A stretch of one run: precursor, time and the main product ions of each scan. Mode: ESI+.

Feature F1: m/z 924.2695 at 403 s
mz=207.0312 | abundance=11
mz=221.0839 | abundance=15
mz=223.0632 | abundance=25
mz=266.9986 | abundance=37
mz=281.0507 | abundance=82
mz=297.0828 | abundance=26
mz=341.0171 | abundance=106
mz=355.0699 | abundance=309
mz=371.1012 | abundance=313
mz=415.0356 | abundance=13
mz=429.0884 | abundance=268
mz=445.1201 | abundance=203
mz=503.1044 | abundance=49
mz=519.1360 | abundance=44
mz=577.1251 | abundance=12
mz=651.1426 | abundance=17
mz=889.2336 | abundance=193
mz=924.2704 | abundance=999

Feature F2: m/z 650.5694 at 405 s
mz=59.0637 | abundance=11
mz=88.1120 | abundance=112
mz=282.2769 | abundance=22
mz=355.1062 | abundance=12
mz=372.3249 | abundance=11
mz=396.2839 | abundance=6
mz=434.2762 | abundance=14
mz=563.5490 | abundance=15
mz=605.4963 | abundance=48
mz=615.3185 | abundance=24
mz=650.5724 | abundance=999

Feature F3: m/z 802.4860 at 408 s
mz=59.0615 | abundance=23
mz=445.1986 | abundance=193
mz=532.2358 | abundance=248
mz=715.4453 | abundance=363
mz=715.4746 | abundance=73
mz=744.4286 | abundance=30
mz=749.4529 | abundance=20
mz=749.4723 | abundance=10
mz=802.4924 | abundance=999

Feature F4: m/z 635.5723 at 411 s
mz=87.0468 | abundance=15
mz=88.1132 | abundance=238
mz=177.1112 | abundance=7
mz=267.1868 | abundance=36
mz=413.2626 | abundance=45
mz=492.3924 | abundance=37
mz=577.5551 | abundance=13
mz=600.4840 | abundance=40
mz=617.4265 | abundance=27
mz=617.5018 | abundance=14
mz=618.4190 | abundance=250
mz=635.5670 | abundance=999

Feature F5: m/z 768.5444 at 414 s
mz=339.2921 | abundance=21
mz=341.3162 | abundance=12
mz=579.5336 | abundance=352
mz=580.5294 | abundance=12
mz=583.5600 | abundance=31
mz=627.5327 | abundance=600
mz=751.5317 | abundance=94
mz=768.5511 | abundance=999

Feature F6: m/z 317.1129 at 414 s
mz=59.0641 | abundance=8
mz=88.1176 | abundance=19
mz=98.9738 | abundance=21
mz=256.9649 | abundance=369
mz=258.2498 | abundance=33
mz=264.2392 | abundance=51
mz=300.2536 | abundance=54
mz=317.1152 | abundance=999

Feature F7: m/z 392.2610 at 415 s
mz=71.0868 | abundance=35
mz=113.1332 | abundance=33
mz=149.0228 | abundance=999
mz=150.0263 | abundance=489
mz=167.0330 | abundance=161
mz=168.0367 | abundance=66
mz=261.1534 | abundance=26
mz=262.1516 | abundance=24
mz=279.1596 | abundance=69
mz=280.1628 | abundance=95

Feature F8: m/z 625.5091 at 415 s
mz=59.0612 | abundance=694
mz=496.2817 | abundance=278
mz=552.3255 | abundance=195
mz=552.3537 | abundance=98
mz=608.3693 | abundance=307
mz=608.4014 | abundance=999

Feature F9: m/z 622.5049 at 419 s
mz=59.0616 | abundance=20
mz=292.2609 | abundance=58
mz=327.0713 | abundance=32
mz=334.2772 | abundance=52
mz=335.2103 | abundance=18
mz=346.2755 | abundance=65
mz=364.2841 | abundance=283
mz=365.2936 | abundance=19
mz=366.2903 | abundance=22
mz=394.2890 | abundance=48
mz=527.2083 | abundance=27
mz=548.5084 | abundance=27
mz=562.2604 | abundance=18
mz=564.4872 | abundance=19
mz=604.5033 | abundance=14
mz=605.4925 | abundance=161
mz=605.5452 | abundance=79
mz=622.5084 | abundance=999

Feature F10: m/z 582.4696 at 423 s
mz=137.0957 | abundance=23
mz=165.0907 | abundance=387
mz=181.0498 | abundance=29
mz=183.0980 | abundance=16
mz=193.0856 | abundance=88
mz=211.0953 | abundance=260
mz=303.1505 | abundance=34
mz=304.1519 | abundance=20
mz=311.2679 | abundance=31
mz=452.3557 | abundance=20
mz=453.3438 | abundance=40
mz=463.3776 | abundance=685
mz=537.5266 | abundance=23
mz=537.5452 | abundance=21
mz=547.4781 | abundance=54
mz=565.4521 | abundance=28
mz=565.4821 | abundance=38
mz=582.4730 | abundance=999

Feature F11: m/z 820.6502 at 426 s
mz=184.0729 | abundance=101
mz=762.5994 | abundance=999
mz=820.6519 | abundance=259

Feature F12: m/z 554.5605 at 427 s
mz=253.2720 | abundance=26
mz=264.2679 | abundance=185
mz=265.2713 | abundance=310
mz=266.2740 | abundance=161
mz=282.2775 | abundance=26
mz=283.2809 | abundance=37
mz=284.2851 | abundance=24
mz=506.5198 | abundance=21
mz=518.5197 | abundance=94
mz=534.5211 | abundance=29
mz=535.5270 | abundance=27
mz=536.5299 | abundance=999

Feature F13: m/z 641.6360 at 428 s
mz=88.1149 | abundance=96
mz=89.1167 | abundance=36
mz=90.0689 | abundance=12
mz=264.2704 | abundance=153
mz=265.2686 | abundance=97
mz=534.5218 | abundance=140
mz=535.5289 | abundance=542
mz=536.5452 | abundance=78
mz=552.5231 | abundance=31
mz=552.5579 | abundance=21
mz=553.5338 | abundance=34
mz=553.5463 | abundance=145
mz=575.5182 | abundance=21
mz=641.6354 | abundance=999

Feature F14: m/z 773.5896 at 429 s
mz=146.9789 | abundance=25
mz=184.0715 | abundance=95
mz=579.5413 | abundance=53
mz=601.5026 | abundance=73
mz=601.5319 | abundance=25
mz=725.4900 | abundance=27
mz=725.5200 | abundance=91
mz=762.5961 | abundance=999
mz=773.5930 | abundance=304

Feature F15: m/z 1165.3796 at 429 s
mz=601.5150 | abundance=52
mz=725.5094 | abundance=119
mz=776.6194 | abundance=29
mz=784.5839 | abundance=999
mz=785.5714 | abundance=42
mz=1165.3770 | abundance=774

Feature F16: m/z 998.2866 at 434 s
mz=221.0833 | abundance=9
mz=223.0633 | abundance=12
mz=266.9984 | abundance=20
mz=281.0507 | abundance=55
mz=297.0825 | abundance=13
mz=341.0165 | abundance=63
mz=355.0697 | abundance=169
mz=371.1006 | abundance=190
mz=415.0357 | abundance=11
mz=429.0877 | abundance=145
mz=445.1193 | abundance=128
mz=503.1062 | abundance=75
mz=519.1395 | abundance=28
mz=725.1619 | abundance=7
mz=741.1920 | abundance=7
mz=947.2208 | abundance=9
mz=963.2522 | abundance=141
mz=998.2884 | abundance=999

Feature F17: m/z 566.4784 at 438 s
mz=57.0719 | abundance=28
mz=167.1011 | abundance=43
mz=177.0964 | abundance=39
mz=195.1004 | abundance=255
mz=278.2801 | abundance=31
mz=447.3788 | abundance=48
mz=465.3929 | abundance=999
mz=505.4680 | abundance=134
mz=548.5248 | abundance=79
mz=549.4529 | abundance=570
mz=549.4886 | abundance=32
mz=566.4758 | abundance=719

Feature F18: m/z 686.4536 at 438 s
mz=149.0226 | abundance=224
mz=167.0342 | abundance=77
mz=205.0849 | abundance=35
mz=261.1441 | abundance=48
mz=279.1598 | abundance=306
mz=296.1800 | abundance=30
mz=391.2844 | abundance=999
mz=408.3111 | abundance=43
mz=686.4563 | abundance=222

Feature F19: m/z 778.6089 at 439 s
mz=59.0625 | abundance=7
mz=221.0403 | abundance=8
mz=227.0123 | abundance=8
mz=473.3186 | abundance=15
mz=579.5328 | abundance=336
mz=593.5579 | abundance=8
mz=720.5510 | abundance=261
mz=743.6041 | abundance=21
mz=743.6476 | abundance=8
mz=761.6404 | abundance=17
mz=778.6134 | abundance=999

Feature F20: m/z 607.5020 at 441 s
mz=59.0622 | abundance=701
mz=217.1002 | abundance=179
mz=217.1137 | abundance=269
mz=329.1630 | abundance=110
mz=551.3303 | abundance=999
mz=590.4954 | abundance=295

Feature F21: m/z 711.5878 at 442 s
mz=59.0641 | abundance=63
mz=101.1028 | abundance=16
mz=315.2774 | abundance=21
mz=321.2297 | abundance=21
mz=334.2411 | abundance=14
mz=335.2340 | abundance=21
mz=651.5186 | abundance=62
mz=711.5845 | abundance=999

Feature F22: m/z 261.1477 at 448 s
mz=98.9737 | abundance=999
mz=99.9798 | abundance=476
mz=140.0016 | abundance=271
mz=141.0020 | abundance=753
mz=142.0298 | abundance=168
mz=158.9933 | abundance=688
mz=159.0345 | abundance=289
mz=160.0003 | abundance=379
mz=160.0361 | abundance=223
mz=200.0615 | abundance=149
mz=201.0716 | abundance=450
mz=220.0537 | abundance=157
mz=226.1456 | abundance=159
mz=242.9213 | abundance=329
mz=244.0664 | abundance=165
mz=244.1590 | abundance=330

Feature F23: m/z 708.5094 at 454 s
mz=439.1998 | abundance=29
mz=495.2637 | abundance=134
mz=551.3250 | abundance=173
mz=607.3870 | abundance=280
mz=663.4515 | abundance=589
mz=708.5094 | abundance=999

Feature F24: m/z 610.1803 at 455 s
mz=221.0779 | abundance=149
mz=281.0525 | abundance=280
mz=355.0728 | abundance=999

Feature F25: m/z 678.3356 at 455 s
mz=580.5214 | abundance=409
mz=580.5499 | abundance=999
mz=607.3764 | abundance=84
mz=663.4493 | abundance=862

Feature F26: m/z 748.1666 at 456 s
mz=86.0698 | abundance=999

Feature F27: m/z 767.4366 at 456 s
mz=102.1273 | abundance=53
mz=103.1309 | abundance=42
mz=664.4695 | abundance=33
mz=665.4557 | abundance=81
mz=666.4691 | abundance=23
mz=685.4288 | abundance=999
mz=767.4315 | abundance=546

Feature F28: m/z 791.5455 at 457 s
mz=87.0576 | abundance=85
mz=129.1027 | abundance=355
mz=129.1405 | abundance=16
mz=184.0723 | abundance=232
mz=185.0754 | abundance=34
mz=663.4734 | abundance=11
mz=685.4194 | abundance=56
mz=685.4567 | abundance=11
mz=791.5393 | abundance=999

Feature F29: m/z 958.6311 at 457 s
mz=551.3275 | abundance=34
mz=607.3829 | abundance=114
mz=663.4509 | abundance=999
mz=680.4774 | abundance=269
mz=958.6218 | abundance=58

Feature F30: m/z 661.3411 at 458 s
mz=301.1429 | abundance=999
mz=495.2628 | abundance=768
mz=643.5429 | abundance=876
mz=661.3339 | abundance=888

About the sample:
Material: lipid standards
Method: positive mode QTOF
Run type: standard
Title: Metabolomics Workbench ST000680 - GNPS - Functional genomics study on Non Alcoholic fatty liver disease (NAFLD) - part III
